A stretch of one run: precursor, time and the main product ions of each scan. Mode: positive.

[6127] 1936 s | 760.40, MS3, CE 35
strong (>30%): 440.21 457.24
medium (5-30%): 231.95 329.28 423.30 439.47 681.69 724.05 742.71 743.35

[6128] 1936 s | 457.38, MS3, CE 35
strong (>30%): 439.39 440.33
medium (5-30%): 232.18 347.50 364.38
weak (<5%): 422.13 423.25

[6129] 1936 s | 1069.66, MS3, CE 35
strong (>30%): 457.51 656.36 1025.52 1051.53
medium (5-30%): 440.39 655.52 873.69 938.98 954.99 1027.69

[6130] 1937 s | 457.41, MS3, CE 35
strong (>30%): 439.39 440.43
medium (5-30%): 232.17 364.37 382.43 422.35 423.25 441.33
weak (<5%): 348.29

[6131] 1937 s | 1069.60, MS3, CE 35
strong (>30%): 364.47 439.28 457.45 756.28 855.74 939.59 982.33 1012.59 1025.97 1051.50

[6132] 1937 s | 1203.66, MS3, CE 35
strong (>30%): 1009.66 1185.70
medium (5-30%): 551.30 728.06 745.53 882.53 983.61 991.68 1085.02 1123.66

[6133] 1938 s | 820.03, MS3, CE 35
strong (>30%): 463.10 512.33 584.08 584.89 769.67 798.22 801.99
medium (5-30%): 490.52 608.75 719.42

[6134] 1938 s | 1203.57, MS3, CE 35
strong (>30%): 991.70 1009.55 1185.62
medium (5-30%): 661.48 745.40 882.44 983.63 1066.62 1084.42 1167.61

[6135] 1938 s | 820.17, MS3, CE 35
strong (>30%): 337.44 354.70 436.24 575.34 584.69 737.51 742.21 769.81 798.42 802.08

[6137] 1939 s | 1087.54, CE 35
strong (>30%): 457.28 1044.57 1069.59 1070.57
medium (5-30%): 439.40 440.35 441.51 458.34 1013.68 1043.61

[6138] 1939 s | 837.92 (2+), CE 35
strong (>30%): 602.57 728.22 769.62 820.60 1203.68 1204.62
medium (5-30%): 472.26 778.54 819.88 1216.62

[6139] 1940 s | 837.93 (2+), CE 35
strong (>30%): 472.24 819.96 1048.25 1203.71 1204.80
medium (5-30%): 602.41 769.47 786.47 820.59 1216.67

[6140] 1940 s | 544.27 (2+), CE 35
strong (>30%): 329.24 526.34 526.99 535.50 631.14 759.16 760.41 761.43
medium (5-30%): 498.15 572.37

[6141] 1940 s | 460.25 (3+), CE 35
strong (>30%): 448.48 628.51
medium (5-30%): 419.24 432.85 523.39 569.24 572.08 580.86 619.40 637.69

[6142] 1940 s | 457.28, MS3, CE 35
strong (>30%): 439.36 440.43
medium (5-30%): 232.19 364.32 422.27 423.39

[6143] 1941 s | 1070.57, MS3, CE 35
strong (>30%): 307.18 457.65 519.64 640.67 726.61 933.40 940.81 995.61 1036.75 1052.79

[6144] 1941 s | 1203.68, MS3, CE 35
strong (>30%): 1009.65 1185.78
medium (5-30%): 771.49 846.42 872.55 882.50 965.60 991.65 1084.70 1167.74

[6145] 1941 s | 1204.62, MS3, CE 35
strong (>30%): 836.67 966.41 1009.61 1084.63 1167.92 1185.50
medium (5-30%): 789.40 882.50 1010.66 1186.77

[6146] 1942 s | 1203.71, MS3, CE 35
strong (>30%): 1009.66 1185.64
medium (5-30%): 882.58 890.56 965.39 973.97 983.53 991.52 1084.78 1186.31

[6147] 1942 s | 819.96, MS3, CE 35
strong (>30%): 337.27 372.64 584.50 617.83 678.19 760.38 769.77 789.04 798.19 810.96

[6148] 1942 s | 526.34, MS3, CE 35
strong (>30%): 310.14 328.13 419.37 517.29
medium (5-30%): 215.01 282.08 329.10 362.82 508.76 517.92

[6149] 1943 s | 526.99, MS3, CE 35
strong (>30%): 310.04 512.35 518.02
medium (5-30%): 282.17 301.00 328.13 329.19 419.85 457.41 470.15

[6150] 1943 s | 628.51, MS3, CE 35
strong (>30%): 523.47
medium (5-30%): 357.32 449.80 453.28 514.90 555.52 563.32 610.91 614.62 619.45

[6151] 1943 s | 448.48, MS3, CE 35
strong (>30%): 327.19 372.47 378.21 436.68 442.35
medium (5-30%): 312.29 391.95 426.82 436.06 439.28

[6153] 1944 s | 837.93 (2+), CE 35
strong (>30%): 820.21 1048.22 1203.60
medium (5-30%): 593.79 602.42 727.97 769.63 1185.60 1204.68 1216.52

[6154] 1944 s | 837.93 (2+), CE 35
strong (>30%): 602.69 728.13 778.48 820.64 1203.69 1204.69
medium (5-30%): 770.05 829.06 1216.58 1217.88

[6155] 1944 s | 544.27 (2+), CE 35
strong (>30%): 329.21 526.71 535.61 760.39
medium (5-30%): 328.11 498.15 572.40 673.41 759.22 761.50

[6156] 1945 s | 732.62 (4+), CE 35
strong (>30%): 724.17 952.31 1993.68 1999.87
medium (5-30%): 624.58 683.09 796.67 839.39 1932.05 1992.68

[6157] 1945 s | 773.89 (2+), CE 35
strong (>30%): 593.66 602.42 603.16 756.29 765.04 1203.70 1204.70
medium (5-30%): 664.10 706.02 714.66

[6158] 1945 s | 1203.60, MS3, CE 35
strong (>30%): 991.54 1009.62 1185.60
medium (5-30%): 882.38 965.43 973.67 983.62 1066.56 1084.39 1167.78

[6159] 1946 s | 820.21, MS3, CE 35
strong (>30%): 563.15 677.34 748.51 771.24
medium (5-30%): 459.11 584.39 669.56 769.58 797.82 811.05

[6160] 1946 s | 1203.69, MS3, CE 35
strong (>30%): 1009.50 1066.52 1185.65
medium (5-30%): 688.52 882.60 983.58 991.70 1049.55 1084.55 1167.54

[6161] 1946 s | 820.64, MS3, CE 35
strong (>30%): 441.73 479.10 584.42 593.35 728.49 760.54 770.14 789.71 797.98 811.07

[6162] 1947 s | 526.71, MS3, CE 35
strong (>30%): 299.71 310.22 328.13 470.11 508.67 517.57
medium (5-30%): 215.00 282.11 311.35 329.07

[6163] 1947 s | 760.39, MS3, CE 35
strong (>30%): 457.45
medium (5-30%): 329.35 439.41 440.45 458.21 631.93 724.50 742.33 743.61 751.49

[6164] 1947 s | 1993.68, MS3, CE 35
strong (>30%): 1905.61 1954.01 1986.40 1991.59
medium (5-30%): 1888.91 1915.84 1931.21 1936.20 1968.34 1981.77

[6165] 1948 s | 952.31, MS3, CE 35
strong (>30%): 624.01 781.74 839.12 865.37 879.60 934.52 935.40
medium (5-30%): 822.95 943.54 944.36

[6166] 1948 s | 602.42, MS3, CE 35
strong (>30%): 584.69 593.63
medium (5-30%): 442.11 492.47 496.85 505.34 534.24 543.02 551.51 571.58

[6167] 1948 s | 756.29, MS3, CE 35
strong (>30%): 567.00 584.99 593.56 705.66 730.94 747.56
medium (5-30%): 280.46 325.82 663.78 696.63

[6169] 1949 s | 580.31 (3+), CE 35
strong (>30%): 531.69 682.97 739.72 796.75
medium (5-30%): 455.85 525.86 565.48 569.05 674.18 683.60

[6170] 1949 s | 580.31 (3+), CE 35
strong (>30%): 531.35 532.04 683.01 683.79 739.76 796.72
medium (5-30%): 565.50 569.01 731.22 740.58

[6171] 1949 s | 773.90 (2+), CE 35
strong (>30%): 593.44 602.41 603.05 705.56 755.99 1203.64
medium (5-30%): 714.91 765.02 1088.52 1204.62

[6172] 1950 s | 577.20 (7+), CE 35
strong (>30%): 520.34 658.42 714.38 1965.89
medium (5-30%): 536.10 553.07 602.50 632.20 770.32 1943.62

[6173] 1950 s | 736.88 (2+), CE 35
strong (>30%): 1001.54 1002.65
medium (5-30%): 337.20 355.17 373.11 472.27 501.31 677.46 728.15 983.61

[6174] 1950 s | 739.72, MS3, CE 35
strong (>30%): 730.69
medium (5-30%): 330.31 582.34 670.96 671.58 690.24 721.38 722.12 722.74 725.62

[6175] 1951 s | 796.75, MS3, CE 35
strong (>30%): 633.90 778.87 779.54 788.13
medium (5-30%): 330.34 616.55 684.22 728.59 748.53 787.50

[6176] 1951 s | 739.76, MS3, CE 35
strong (>30%): 730.68
medium (5-30%): 235.17 330.39 355.45 671.10 716.88 722.37 723.12 725.92 731.53

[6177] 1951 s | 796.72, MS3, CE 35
strong (>30%): 728.37 778.86 779.60 787.75
medium (5-30%): 330.34 349.25 681.54 692.02 774.38 780.50

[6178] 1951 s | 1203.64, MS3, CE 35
strong (>30%): 590.20 727.78 745.47 761.48 983.36 1009.70 1123.41 1185.79 1186.67
medium (5-30%): 767.60

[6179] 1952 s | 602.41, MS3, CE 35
strong (>30%): 505.69 543.21 571.64 584.49
medium (5-30%): 483.13 492.87 533.68 534.68 552.50 593.42

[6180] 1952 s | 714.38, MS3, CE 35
strong (>30%): 658.32
medium (5-30%): 266.84 546.12 602.46 603.13 659.32 681.86
weak (<5%): 506.29

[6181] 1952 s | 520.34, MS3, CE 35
strong (>30%): 449.50 472.79 496.48 508.28 510.82
medium (5-30%): 325.37 458.61 488.46 490.60 497.28

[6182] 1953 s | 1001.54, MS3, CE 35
strong (>30%): 745.32 807.40 882.59 939.50 983.68
medium (5-30%): 583.34 688.40 710.53 717.28 789.33

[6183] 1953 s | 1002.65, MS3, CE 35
strong (>30%): 646.68 696.65 711.50 807.69 808.35 865.50 883.72 940.33 984.56
medium (5-30%): 689.41

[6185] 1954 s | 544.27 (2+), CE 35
strong (>30%): 329.26 526.39 535.32 760.46
medium (5-30%): 328.01 498.14 572.45 631.13 673.44 759.35

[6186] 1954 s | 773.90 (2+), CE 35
strong (>30%): 593.63 602.56 756.12 1203.67
medium (5-30%): 663.81 705.49 765.09 1088.54 1106.53 1204.72

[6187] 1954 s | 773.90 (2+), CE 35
strong (>30%): 602.43 756.10 765.15 1203.64
medium (5-30%): 593.37 603.10 664.26 705.28 714.46 1204.70

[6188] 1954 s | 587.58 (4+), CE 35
strong (>30%): 740.14
medium (5-30%): 526.68 555.28 576.47 620.76 701.79 739.42 1975.54 1995.38 1999.23

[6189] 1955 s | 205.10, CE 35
strong (>30%): 188.00

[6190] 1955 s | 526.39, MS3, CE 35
strong (>30%): 310.10 328.24 419.46 517.45
medium (5-30%): 215.03 282.03 329.41 396.41 457.28 504.33

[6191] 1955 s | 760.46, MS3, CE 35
strong (>30%): 457.37 742.72
medium (5-30%): 364.37 382.18 422.14 439.32 555.44 668.36 685.55 743.59

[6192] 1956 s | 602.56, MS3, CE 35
strong (>30%): 441.99 483.49 505.53 533.91 584.57 593.37
medium (5-30%): 492.30 493.01 542.81 571.40

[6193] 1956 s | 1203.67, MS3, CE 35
strong (>30%): 1009.54 1185.74
medium (5-30%): 745.34 789.76 872.41 882.40 983.62 1066.42 1084.53 1167.56

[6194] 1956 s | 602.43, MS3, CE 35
strong (>30%): 505.48 584.72 593.49 594.13
medium (5-30%): 492.49 497.03 499.71 511.09 525.84 533.98

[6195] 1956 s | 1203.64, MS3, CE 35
strong (>30%): 882.59 991.64 1009.58 1185.67
medium (5-30%): 745.80 872.77 890.33 1084.15 1141.49 1159.87

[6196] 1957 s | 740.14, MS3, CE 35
strong (>30%): 620.80 647.34 658.55 663.95 695.53 701.87 724.85 728.06
medium (5-30%): 697.40 730.62

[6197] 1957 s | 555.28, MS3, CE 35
strong (>30%): 432.40 464.43 506.87 526.48 546.03
medium (5-30%): 322.33 472.40 527.69 537.39 541.14

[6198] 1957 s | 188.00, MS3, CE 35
strong (>30%): 146.04
medium (5-30%): 144.05
weak (<5%): 170.11

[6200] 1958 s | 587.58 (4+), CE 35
strong (>30%): 555.27 740.19
medium (5-30%): 550.95 576.83 620.70 658.72 701.83 739.57 1993.14 1997.85

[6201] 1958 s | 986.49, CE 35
strong (>30%): 457.30 968.53
medium (5-30%): 422.19 439.37 440.35 572.34 642.28 911.42 942.52 969.56

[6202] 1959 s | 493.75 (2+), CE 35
strong (>30%): 329.32 484.83 572.39 658.20 659.43
medium (5-30%): 310.12 328.05 415.23 437.27 456.21

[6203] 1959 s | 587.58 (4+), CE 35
strong (>30%): 555.32 740.32
medium (5-30%): 576.68 620.60 658.76 701.94 739.53 1907.81 1947.81 1992.35

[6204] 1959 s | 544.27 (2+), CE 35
strong (>30%): 329.28 526.36 535.28 760.49
medium (5-30%): 328.05 520.42 572.45 626.27 673.51 759.16

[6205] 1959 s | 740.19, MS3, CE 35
strong (>30%): 647.15 728.39 730.73
medium (5-30%): 677.40 683.48 691.44 696.59 701.48 702.16 725.14

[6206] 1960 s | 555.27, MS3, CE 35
strong (>30%): 522.66 524.70 526.32 527.04 540.04 543.85 546.63
medium (5-30%): 431.76 482.70 545.45

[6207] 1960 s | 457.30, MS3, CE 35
strong (>30%): 439.34 440.39
medium (5-30%): 232.05 364.17 421.27 422.54
weak (<5%): 423.24

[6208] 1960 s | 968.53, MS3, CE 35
strong (>30%): 440.32 924.56 950.34
medium (5-30%): 296.40 348.26 457.30 572.25 607.24 893.62 911.60

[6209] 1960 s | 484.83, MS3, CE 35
strong (>30%): 282.27 310.12 329.27 475.92
medium (5-30%): 283.12 397.43 428.39 457.54 470.28 476.54

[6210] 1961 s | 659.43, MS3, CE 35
strong (>30%): 457.31
medium (5-30%): 439.36 440.37 642.41
weak (<5%): 232.20 364.38 584.34

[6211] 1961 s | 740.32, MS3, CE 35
strong (>30%): 646.98 702.16 722.16 724.22 725.21 728.40
medium (5-30%): 688.23 714.06 730.11 731.09

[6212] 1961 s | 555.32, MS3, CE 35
strong (>30%): 432.18 437.77 526.47 534.78 540.56 543.79
medium (5-30%): 227.04 472.18 535.55 546.74

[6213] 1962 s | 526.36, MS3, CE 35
strong (>30%): 197.35 299.97 310.22 328.13 419.35 517.46
medium (5-30%): 273.53 282.25 469.79 508.45

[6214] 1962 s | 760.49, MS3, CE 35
strong (>30%): 457.30
medium (5-30%): 312.29 439.64 440.34 716.56 730.48 743.47
weak (<5%): 443.50 668.70 698.96

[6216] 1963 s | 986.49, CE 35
strong (>30%): 457.34 968.55
medium (5-30%): 312.22 439.33 440.26 883.66 911.54 942.65 956.34 969.43

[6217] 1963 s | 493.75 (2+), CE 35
strong (>30%): 329.32 484.83 659.43
medium (5-30%): 310.02 328.13 415.19 437.29 457.39 572.38 658.07

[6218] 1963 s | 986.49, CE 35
strong (>30%): 457.33 458.40 968.63 969.66
medium (5-30%): 439.36 440.41 911.63 912.65 942.48 943.53

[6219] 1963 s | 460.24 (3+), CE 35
strong (>30%): 448.42 628.52 637.41
medium (5-30%): 425.45 523.37 571.97 575.99 580.91 619.81 638.03

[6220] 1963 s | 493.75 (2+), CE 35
strong (>30%): 329.25 485.00 659.41
medium (5-30%): 328.07 415.20 456.43 457.42 572.45 658.14 660.43

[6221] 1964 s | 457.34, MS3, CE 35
strong (>30%): 439.33 440.41
medium (5-30%): 232.18 364.40 422.33
weak (<5%): 421.28

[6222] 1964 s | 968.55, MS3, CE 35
strong (>30%): 439.27 440.46 457.25 893.56 924.56 950.49
medium (5-30%): 329.35 364.38 554.43 555.38

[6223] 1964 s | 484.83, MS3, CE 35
strong (>30%): 282.23 310.12 329.35 475.81
medium (5-30%): 397.40 428.33 447.25 457.32 474.02 476.42

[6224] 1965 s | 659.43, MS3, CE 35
strong (>30%): 457.41
medium (5-30%): 312.33 364.22 439.49 440.40
weak (<5%): 584.53

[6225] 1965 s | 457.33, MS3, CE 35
strong (>30%): 439.31 440.30
medium (5-30%): 232.04 364.35 382.23 422.18
weak (<5%): 441.48

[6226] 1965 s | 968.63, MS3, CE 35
strong (>30%): 457.30 837.59 887.60 893.52 909.27
medium (5-30%): 458.40 619.43 672.22 939.94 950.12

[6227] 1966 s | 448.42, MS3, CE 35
strong (>30%): 378.39 427.26 436.50 437.10 442.41
medium (5-30%): 183.20 295.74 329.69 393.84 426.27

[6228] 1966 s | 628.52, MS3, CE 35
strong (>30%): 514.70 523.46
medium (5-30%): 358.18 515.38 570.28 606.31 611.31 614.54 619.71 620.55

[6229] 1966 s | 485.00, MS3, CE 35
strong (>30%): 282.25 310.16 475.95
medium (5-30%): 329.25 377.78 397.27 428.47 457.47 467.42 476.85

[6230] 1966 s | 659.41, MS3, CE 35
strong (>30%): 457.41
medium (5-30%): 439.38 440.30
weak (<5%): 312.24 382.35 458.43 584.38 642.39

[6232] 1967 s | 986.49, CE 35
strong (>30%): 457.32 968.55
medium (5-30%): 312.08 327.91 422.35 439.29 440.37 642.48 911.54 942.69

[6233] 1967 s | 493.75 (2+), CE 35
strong (>30%): 328.04 329.32 415.15 484.83 572.39 658.09 659.39
medium (5-30%): 310.20 437.23 457.42

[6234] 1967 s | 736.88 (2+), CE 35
strong (>30%): 1001.53 1002.55
medium (5-30%): 337.18 355.10 472.15 677.52 719.11 727.93 983.55 1216.69

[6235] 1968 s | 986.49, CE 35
strong (>30%): 457.34 968.55 969.58
medium (5-30%): 329.23 439.30 440.34 458.30 911.46 942.56 943.62

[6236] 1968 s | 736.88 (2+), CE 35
strong (>30%): 728.16 1001.59 1002.59
medium (5-30%): 337.23 373.14 472.18 501.41 677.44 678.19 719.19

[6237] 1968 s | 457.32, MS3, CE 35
strong (>30%): 439.29 440.38
medium (5-30%): 232.19 364.32 397.29 422.24 423.47
weak (<5%): 337.03

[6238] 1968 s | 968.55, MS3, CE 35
strong (>30%): 457.27
medium (5-30%): 439.36 440.35 537.51 550.51 640.34 865.75 893.66 924.50 926.88

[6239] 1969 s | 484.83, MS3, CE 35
strong (>30%): 282.20 310.02 329.24 475.92
medium (5-30%): 377.78 428.47 447.27 457.46 464.00 476.56

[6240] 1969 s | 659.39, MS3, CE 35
strong (>30%): 457.32
medium (5-30%): 364.29 439.36 440.48
weak (<5%): 232.23

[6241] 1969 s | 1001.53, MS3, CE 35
strong (>30%): 745.45 807.59 882.61 983.61
medium (5-30%): 551.45 646.57 688.50 710.00 789.56 939.59

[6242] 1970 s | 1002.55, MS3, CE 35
strong (>30%): 746.57 808.50 883.45 984.69
medium (5-30%): 518.38 647.54 689.25 901.45 940.61 966.93

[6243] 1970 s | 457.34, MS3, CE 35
strong (>30%): 439.30 440.29
medium (5-30%): 232.11 364.04 365.48 422.40 423.46 441.65
weak (<5%): 370.50

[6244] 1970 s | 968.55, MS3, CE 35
strong (>30%): 457.40 950.65
medium (5-30%): 439.26 493.38 659.40 882.62 893.57 894.17 924.34 951.59

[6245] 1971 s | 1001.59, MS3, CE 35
strong (>30%): 807.52 882.46 983.47
medium (5-30%): 551.38 646.71 745.56 789.54 864.60 939.55 965.82

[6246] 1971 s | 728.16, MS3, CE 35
strong (>30%): 212.20 337.18 355.17 372.92 472.24 492.61 520.02 637.50 710.80 713.93

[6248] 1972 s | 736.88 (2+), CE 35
strong (>30%): 1001.59 1002.60
medium (5-30%): 337.13 472.23 501.44 677.47 719.18 728.05 983.53 1216.59

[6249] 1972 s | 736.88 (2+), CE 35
strong (>30%): 728.12 1001.59 1002.59
medium (5-30%): 337.20 355.18 373.04 472.28 501.34 719.15 983.63

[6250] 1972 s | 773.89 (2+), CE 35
strong (>30%): 593.57 602.40 603.07 755.88 1203.60
medium (5-30%): 663.88 756.53 764.95 1088.63 1204.62

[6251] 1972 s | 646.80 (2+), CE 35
strong (>30%): 509.43 525.96 574.11 620.37 638.24 784.37 785.37 800.39
medium (5-30%): 469.47 1009.58

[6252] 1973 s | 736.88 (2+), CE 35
strong (>30%): 719.70 728.37 1001.58 1002.59 1003.62
medium (5-30%): 373.10 472.17 501.66 678.20 728.98

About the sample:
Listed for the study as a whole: food metagenome, blank sample
Acquired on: LTQ-FT (Thermo Fisher Scientific)
Sample: organism: food metagenome; food: Pork hum
Data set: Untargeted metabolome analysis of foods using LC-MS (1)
